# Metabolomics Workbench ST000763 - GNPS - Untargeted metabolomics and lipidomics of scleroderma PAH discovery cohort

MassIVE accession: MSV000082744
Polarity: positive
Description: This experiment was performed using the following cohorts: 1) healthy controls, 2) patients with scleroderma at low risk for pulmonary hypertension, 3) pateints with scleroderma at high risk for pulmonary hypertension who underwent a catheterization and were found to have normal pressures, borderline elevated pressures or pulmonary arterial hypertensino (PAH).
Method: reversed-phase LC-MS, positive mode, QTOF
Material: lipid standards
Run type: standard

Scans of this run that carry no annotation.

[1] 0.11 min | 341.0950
Strong, over 33%: 341.0947
Medium, 8 to 33%: 152.0594, 296.9021, 165.0711, 194.9228, 229.0422
Weak, up to 8%: 228.0837, 215.0271, 181.0609, 280.9402, 158.9001, 265.0530, 322.9527, 236.9362, 182.0655, 98.9769, 158.9158, 280.9185

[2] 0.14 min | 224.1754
Strong, over 33%: 182.1216, 93.0661, 165.0993, 141.1319, 150.0175, 101.1129, 77.0376, 140.0781, 123.0499, 165.0506, 88.1050
Medium, 8 to 33%: 164.1109, 122.0664, 182.0948, 182.1128, 165.0343, 138.9594, 207.0808

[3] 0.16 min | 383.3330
Strong, over 33%: 383.3316
Medium, 8 to 33%: 322.9841, 130.9314, 172.9823, 325.2881
Weak, up to 8%: 256.9668, 234.9824, 216.9741, 174.9209, 339.0033, 300.1721, 88.1140, 218.9487, 301.1410, 324.2069, 218.9394, 278.9629, 81.0700

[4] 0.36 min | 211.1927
Strong, over 33%: 98.9802, 88.1094
Medium, 8 to 33%: 129.0455, 80.9697
Weak, up to 8%: 155.0399, 149.0505, 169.0930, 105.0279, 165.0878

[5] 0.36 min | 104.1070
Strong, over 33%: 104.1035
Medium, 8 to 33%: 60.0807, 58.0654
Weak, up to 8%: 59.0726

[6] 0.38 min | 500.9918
Strong, over 33%: 500.9991, 268.9984, 186.9952
Medium, 8 to 33%: 254.9794, 433.0117, 336.9850, 418.9870, 104.9933, 419.0005, 380.9317
Weak, up to 8%: 350.9944, 351.0090, 432.9815, 419.0844

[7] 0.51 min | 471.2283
Strong, over 33%: 471.2223
Medium, 8 to 33%: 350.9134, 59.0658, 410.1635, 401.9804, 411.1484, 454.2974, 418.0119, 262.1548, 411.1648, 408.9150
Weak, up to 8%: 218.1523, 307.0073, 231.0529

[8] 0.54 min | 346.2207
Strong, over 33%: 346.2236, 329.0072, 98.9853
Medium, 8 to 33%: 174.9903, 252.9989, 251.0051, 176.9906
Weak, up to 8%: 329.0878, 113.0599, 58.0669, 88.1161, 118.0686, 264.1698

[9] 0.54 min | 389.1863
Strong, over 33%: 389.1862, 105.0719
Medium, 8 to 33%: 106.0734, 122.0688
Weak, up to 8%: 77.0399, 121.0664, 88.1125, 107.0796, 80.0642, 129.0501, 269.1354, 268.1198, 266.9794, 93.0700, 148.0693, 147.0543, 81.0408, 79.0549

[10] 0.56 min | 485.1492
Strong, over 33%: 485.1476
Medium, 8 to 33%: 425.1231
Weak, up to 8%: 99.0912, 99.0955, 124.9892, 185.0162, 98.9750, 245.0428

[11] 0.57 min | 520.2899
Strong, over 33%: 520.2931, 479.1286, 438.2012
Medium, 8 to 33%: 116.1069, 438.1772, 323.0400, 503.1180, 274.1448
Weak, up to 8%: 87.0844, 106.0902, 484.0802, 69.0732, 134.1198, 151.0753, 134.0570, 437.1954, 387.1839, 134.0807

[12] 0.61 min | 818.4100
Strong, over 33%: 415.2108, 432.2368
Medium, 8 to 33%: 818.4092, 387.1800, 404.2053, 119.0853
Weak, up to 8%: 281.1388, 135.0801

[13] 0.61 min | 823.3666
Strong, over 33%: 437.1927
Medium, 8 to 33%: 409.1604, 823.3615

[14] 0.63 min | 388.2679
Strong, over 33%: 105.0710, 106.0748, 88.1143
Medium, 8 to 33%: 388.2718, 121.0651, 129.0532, 268.1266, 282.1052
Weak, up to 8%: 122.0674, 370.1754, 111.0476, 69.0361, 266.1178, 93.0728, 77.0401, 120.0515, 371.3183, 119.0503

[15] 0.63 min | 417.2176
Strong, over 33%: 417.2218, 119.0868
Medium, 8 to 33%: 120.0898
Weak, up to 8%: 121.0928, 135.0769, 89.1174, 135.0902, 88.1131, 117.0697, 137.0865, 136.0877, 91.0571, 356.9427, 69.0345, 108.0918, 92.0580

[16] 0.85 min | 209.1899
Strong, over 33%: 209.1862
Medium, 8 to 33%: 125.0711, 149.0207, 153.1266, 88.1108, 125.0904
Weak, up to 8%: 191.1825, 167.1397, 190.8909, 167.1128, 59.0635, 163.0922, 125.1019, 67.0558, 135.1146, 109.0995, 91.0562

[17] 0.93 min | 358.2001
Strong, over 33%: 341.0923
Medium, 8 to 33%: 256.9579, 229.0400
Weak, up to 8%: 91.0560, 152.0631, 196.9210, 341.1241, 149.0204

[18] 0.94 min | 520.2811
Strong, over 33%: 520.2849, 88.1131
Weak, up to 8%: 503.3008, 133.0837, 177.1088, 154.9317, 419.2666

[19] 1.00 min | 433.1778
Strong, over 33%: 433.1754, 416.2133, 119.0830, 330.8914, 372.9375
Medium, 8 to 33%: 256.9544, 372.9531, 370.9077, 344.9898, 254.8873, 120.0836, 388.1829, 328.9776, 106.0739, 128.9532, 354.8726
Weak, up to 8%: 312.9119, 135.0831

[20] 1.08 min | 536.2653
Strong, over 33%: 519.2388, 536.2697
Medium, 8 to 33%: 399.1807, 105.0687, 279.1221, 133.0646
Weak, up to 8%: 476.1513, 341.0261, 415.9927, 270.2145, 415.0317, 415.9297, 256.9673, 281.0594, 312.9279

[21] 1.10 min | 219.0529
Strong, over 33%: 98.9754
Medium, 8 to 33%: 159.0324, 159.0037, 54.9871
Weak, up to 8%: 158.9951, 54.9911, 71.9514, 203.1412

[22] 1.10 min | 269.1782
Strong, over 33%: 100.9883, 98.9849, 269.1766, 213.1131, 157.0509
Medium, 8 to 33%: 80.9774, 155.0420, 156.0471
Weak, up to 8%: 186.9974, 156.0604, 212.1032, 82.9825

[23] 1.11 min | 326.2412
Strong, over 33%: 326.2433, 98.9853, 267.1631
Medium, 8 to 33%: 266.1530, 155.0486, 59.0636, 309.2048, 60.0655, 211.1086, 88.1101
Weak, up to 8%: 60.0855, 57.0734, 155.0367, 96.0463, 84.0796, 225.0930

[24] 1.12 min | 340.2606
Strong, over 33%: 74.0989, 340.2608
Medium, 8 to 33%: 88.1163, 98.9801
Weak, up to 8%: 155.0440, 158.9916, 257.9758, 100.1130

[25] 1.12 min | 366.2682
Strong, over 33%: 88.1125
Medium, 8 to 33%: 366.2637, 279.0941, 100.1135
Weak, up to 8%: 98.9832, 201.0449, 267.1688, 88.0746, 83.0886, 155.0438

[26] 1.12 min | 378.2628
Strong, over 33%: 257.9702, 100.1116, 256.9677, 295.1727
Medium, 8 to 33%: 248.9654, 98.9780, 215.9562, 284.9736
Weak, up to 8%: 289.1692, 55.0613, 55.0676, 112.0967, 88.1109

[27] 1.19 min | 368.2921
Strong, over 33%: 102.1287
Weak, up to 8%: 267.1656, 98.9837, 88.1138, 60.0826, 285.1620, 333.2758

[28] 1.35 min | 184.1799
Strong, over 33%: 184.1785, 101.1081, 84.0831
Medium, 8 to 33%: 83.0015, 101.9555, 101.0057
Weak, up to 8%: 88.1140

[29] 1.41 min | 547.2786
Strong, over 33%: 547.2793
Medium, 8 to 33%: 530.3810, 59.0632
Weak, up to 8%: 404.2360, 133.0802, 119.0879, 487.2168, 364.8380, 181.0782, 487.1514, 426.9518

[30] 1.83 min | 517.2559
Strong, over 33%: 517.2537, 458.2953, 119.0857
Medium, 8 to 33%: 328.2911
Weak, up to 8%: 397.1584, 263.1318, 105.0744

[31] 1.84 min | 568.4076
Strong, over 33%: 510.3555
Medium, 8 to 33%: 184.0734, 568.4086
Weak, up to 8%: 492.3446, 104.1082

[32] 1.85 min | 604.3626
Strong, over 33%: 604.3644
Medium, 8 to 33%: 88.1123, 532.3354
Weak, up to 8%: 104.1145, 517.2579, 207.1011, 119.0864, 441.3137, 327.2868

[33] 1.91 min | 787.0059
Strong, over 33%: 532.3364
Medium, 8 to 33%: 473.2623, 787.0132
Weak, up to 8%: 533.3480, 104.1079

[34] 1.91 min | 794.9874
Strong, over 33%: 532.3329, 794.9807, 548.3107, 473.2577
Medium, 8 to 33%: 104.1050, 548.3362, 473.2485

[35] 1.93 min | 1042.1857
Strong, over 33%: 532.3361, 1042.1835, 533.3359
Medium, 8 to 33%: 473.2613
Weak, up to 8%: 474.2657, 104.1069

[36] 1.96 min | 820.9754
Strong, over 33%: 820.9687, 532.3362
Medium, 8 to 33%: 533.3406, 473.2642
Weak, up to 8%: 474.2641, 492.3402, 104.1090, 702.3478, 563.2969, 493.3495, 725.2533, 599.2709, 105.1105, 534.3258

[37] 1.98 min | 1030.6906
Strong, over 33%: 1030.6846
Medium, 8 to 33%: 1019.7023
Weak, up to 8%: 510.3545, 532.3355, 1020.7017, 776.0135, 524.3708, 492.3424, 473.2628, 104.1082, 938.5630, 184.0727

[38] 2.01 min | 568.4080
Strong, over 33%: 510.3548
Medium, 8 to 33%: 568.4071, 184.0733
Weak, up to 8%: 492.3445, 104.1077

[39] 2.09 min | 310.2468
Strong, over 33%: 293.1746, 310.2477
Medium, 8 to 33%: 125.0587, 237.1122, 183.1856, 167.0808, 88.1153, 250.1779, 265.1837, 227.1060, 209.1622, 226.1588, 173.0889, 268.1252, 101.0651, 152.1050, 124.0533, 184.1049

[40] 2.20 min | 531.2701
Strong, over 33%: 119.0851, 133.0642
Medium, 8 to 33%: 411.1772, 263.1282, 235.1559, 471.1800
Weak, up to 8%: 397.1935, 364.9373, 320.9673, 307.1264, 243.1090, 513.2094, 199.1102, 135.0834, 513.0991, 111.0455, 426.9105, 263.1467

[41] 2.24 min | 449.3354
Strong, over 33%: 449.3379, 59.0633
Medium, 8 to 33%: 389.0164, 328.9496, 329.0136, 390.1976
Weak, up to 8%: 326.9649, 348.2049, 88.1117, 431.3279, 328.9765

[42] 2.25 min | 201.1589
Strong, over 33%: 201.1595, 159.9699, 98.9766, 159.1031
Medium, 8 to 33%: 99.9790, 100.9574, 141.0369, 159.1473, 100.0780, 141.0034, 183.1020, 100.0379
Weak, up to 8%: 117.0976, 59.9322, 160.0329, 54.9888

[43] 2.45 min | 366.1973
Strong, over 33%: 279.0925, 366.1990, 88.1124
Medium, 8 to 33%: 201.0477
Weak, up to 8%: 245.9805, 331.2430, 280.9580, 305.9761, 282.1836, 223.1086, 331.9543, 323.9211, 306.1588, 181.0618, 265.1711, 263.0179, 139.0157, 246.0965

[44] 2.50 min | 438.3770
Strong, over 33%: 438.3788, 421.2693, 239.1505, 421.3506
Medium, 8 to 33%: 169.0258, 133.0855, 89.0615, 177.1086, 268.1182
Weak, up to 8%: 113.0014, 334.0024, 266.1401, 257.9676, 253.1271, 149.0195, 88.1137, 355.2161, 311.1770

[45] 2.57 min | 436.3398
Strong, over 33%: 436.3340, 149.0252, 316.0038, 419.3057, 391.2795
Medium, 8 to 33%: 213.9345, 293.1179, 355.2365, 353.1673, 353.1892, 332.0042
Weak, up to 8%: 289.9801, 279.1640, 271.9782, 256.9582, 229.9281

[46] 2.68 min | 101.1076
Strong, over 33%: 101.1090, 59.0636
Medium, 8 to 33%: 84.0898
Weak, up to 8%: 56.0600, 55.0573, 83.0041, 60.0492

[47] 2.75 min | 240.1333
Strong, over 33%: 240.1369, 127.0860
Medium, 8 to 33%: 180.9769, 85.0404
Weak, up to 8%: 84.0827, 223.1191, 198.0901, 198.1219

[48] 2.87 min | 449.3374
Strong, over 33%: 449.3414, 59.0628
Medium, 8 to 33%: 389.2341
Weak, up to 8%: 366.1804, 329.0346, 84.0822, 279.1454, 88.1140, 253.1275, 388.9448, 370.8637, 366.1980, 366.2155, 183.0166, 222.9345, 222.0902, 431.2864, 59.0847

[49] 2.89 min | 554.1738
Strong, over 33%: 371.1010, 355.0689
Medium, 8 to 33%: 223.0634, 554.1734, 266.9993, 281.0507, 207.0319, 537.1494
Weak, up to 8%: 297.0829, 519.1391, 341.0189, 445.1188, 73.0485, 429.0876

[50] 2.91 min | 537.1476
Strong, over 33%: 355.0727, 416.9054, 372.9335, 371.1086, 474.9284, 266.9966, 432.9540, 484.8704, 281.0510, 476.8960
Medium, 8 to 33%: 504.1121, 433.0201, 354.8846, 537.1450, 281.0365, 492.9673, 432.9247, 416.8745

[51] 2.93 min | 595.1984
Strong, over 33%: 595.2027
Medium, 8 to 33%: 59.0625, 414.9643
Weak, up to 8%: 534.8919, 534.9442, 491.0060, 488.0721, 474.8915, 535.0927, 535.0013, 488.0590, 472.9343, 446.9267

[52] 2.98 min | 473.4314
Strong, over 33%: 473.4265, 88.1139, 413.2696
Weak, up to 8%: 353.1385, 59.0625, 295.1909, 414.2589, 414.2776

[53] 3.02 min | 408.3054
Strong, over 33%: 149.0229, 391.2836
Medium, 8 to 33%: 408.3067, 250.1783, 221.1767, 167.0339, 406.2960, 279.1590
Weak, up to 8%: 266.1731, 362.3039, 71.0869, 113.1330, 81.0206, 195.1204, 261.1486, 192.1342

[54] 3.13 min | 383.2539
Strong, over 33%: 383.2545, 309.2122
Weak, up to 8%: 323.2254, 325.2865, 324.2029, 365.2353, 341.1825, 339.0039, 322.9968, 296.2945, 59.0620, 323.2064, 296.1694, 296.2374, 262.9658, 240.0925, 88.1089, 365.1760

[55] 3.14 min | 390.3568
Strong, over 33%: 390.3566
Medium, 8 to 33%: 316.2257, 349.0573
Weak, up to 8%: 373.1929, 355.2251, 169.0781, 315.2191, 307.1902, 307.1672, 271.9404, 264.1768, 261.1460, 355.2607, 355.1809, 373.3177, 84.0824, 88.1142, 177.1707

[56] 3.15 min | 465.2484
Strong, over 33%: 465.2534
Medium, 8 to 33%: 405.2351, 391.2169, 391.2028, 421.0105
Weak, up to 8%: 213.0049, 339.0111, 404.9879

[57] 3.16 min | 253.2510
Strong, over 33%: 236.1777, 95.0854
Medium, 8 to 33%: 223.1244, 152.0892

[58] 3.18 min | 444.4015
Strong, over 33%: 310.2103, 309.2103
Medium, 8 to 33%: 100.1138, 384.2555
Weak, up to 8%: 59.0647, 427.3850, 444.4057, 427.3140, 409.2524, 383.2573, 83.0881, 399.2585, 384.2702, 366.2277, 315.1681, 191.0296

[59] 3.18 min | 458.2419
Strong, over 33%: 458.2450, 327.2902, 440.2454, 205.9944
Medium, 8 to 33%: 324.1919, 324.1789, 398.2066
Weak, up to 8%: 398.2264, 366.1898

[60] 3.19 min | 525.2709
Strong, over 33%: 465.2494, 525.2648
Medium, 8 to 33%: 391.2167, 213.0095
Weak, up to 8%: 443.2614, 212.9978, 367.2697

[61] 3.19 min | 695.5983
Strong, over 33%: 351.3080
Medium, 8 to 33%: 695.6021, 580.5345

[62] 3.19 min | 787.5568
Strong, over 33%: 443.2632, 787.5609
Medium, 8 to 33%: 727.5397, 309.2098
Weak, up to 8%: 383.2447, 635.4934, 653.5061, 401.2583

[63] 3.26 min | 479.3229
Strong, over 33%: 479.3230, 88.1133
Medium, 8 to 33%: 59.0630, 89.1162
Weak, up to 8%: 419.2178

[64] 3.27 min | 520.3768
Strong, over 33%: 520.3741
Medium, 8 to 33%: 100.1141, 503.2949
Weak, up to 8%: 475.3331, 133.0865

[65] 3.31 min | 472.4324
Strong, over 33%: 414.2702, 413.2660, 102.1280, 472.4370
Weak, up to 8%: 302.1392, 301.1417, 315.1798, 427.2942, 414.2370, 309.2146, 385.2151, 165.0945

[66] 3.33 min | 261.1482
Strong, over 33%: 98.9767, 141.0377
Medium, 8 to 33%: 99.9804, 141.0063, 200.0662, 139.9973, 160.0333, 159.0011, 159.0385, 141.0457
Weak, up to 8%: 201.0726, 177.0682, 98.9999

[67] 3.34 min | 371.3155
Strong, over 33%: 371.3102, 129.0532, 147.0652
Medium, 8 to 33%: 111.0444, 59.0627, 259.1978, 241.1801, 88.1127, 101.0614
Weak, up to 8%: 101.0554, 326.2927, 259.1841, 59.0746, 55.0548, 83.0463, 57.0722

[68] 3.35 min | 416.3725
Strong, over 33%: 88.1144, 416.3697, 399.2551
Medium, 8 to 33%: 371.3103, 333.1406, 276.1512
Weak, up to 8%: 299.1692

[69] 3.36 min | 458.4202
Strong, over 33%: 88.1129, 458.4169, 398.2898
Medium, 8 to 33%: 209.1170, 155.0273

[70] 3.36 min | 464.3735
Strong, over 33%: 464.3698, 74.0984
Medium, 8 to 33%: 207.0366, 429.0950, 223.0585, 341.0147, 447.1201
Weak, up to 8%: 447.0887, 281.1352

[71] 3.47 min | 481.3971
Strong, over 33%: 481.4005, 413.2686, 88.1130
Medium, 8 to 33%: 89.1173, 257.0015
Weak, up to 8%: 90.1227

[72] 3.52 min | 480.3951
Strong, over 33%: 480.3920, 88.1134, 89.1167
Weak, up to 8%: 414.2686, 372.9781, 463.3834, 281.0431, 223.0704

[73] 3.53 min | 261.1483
Strong, over 33%: 98.9750, 99.9787, 141.0377, 141.0053, 158.9947, 201.0603
Medium, 8 to 33%: 140.0023, 160.0371, 201.0930, 141.0527, 159.9970, 200.0625, 54.9914, 219.0875, 201.0115
Weak, up to 8%: 159.0273, 138.0955, 200.9379

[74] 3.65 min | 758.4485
Strong, over 33%: 758.4452
Medium, 8 to 33%: 88.1130
Weak, up to 8%: 429.0927, 281.0508, 413.2697, 503.1202, 414.2656, 341.0206, 128.9513, 147.0677, 293.1661, 503.0952, 636.8915, 588.8462, 367.2338, 341.0023
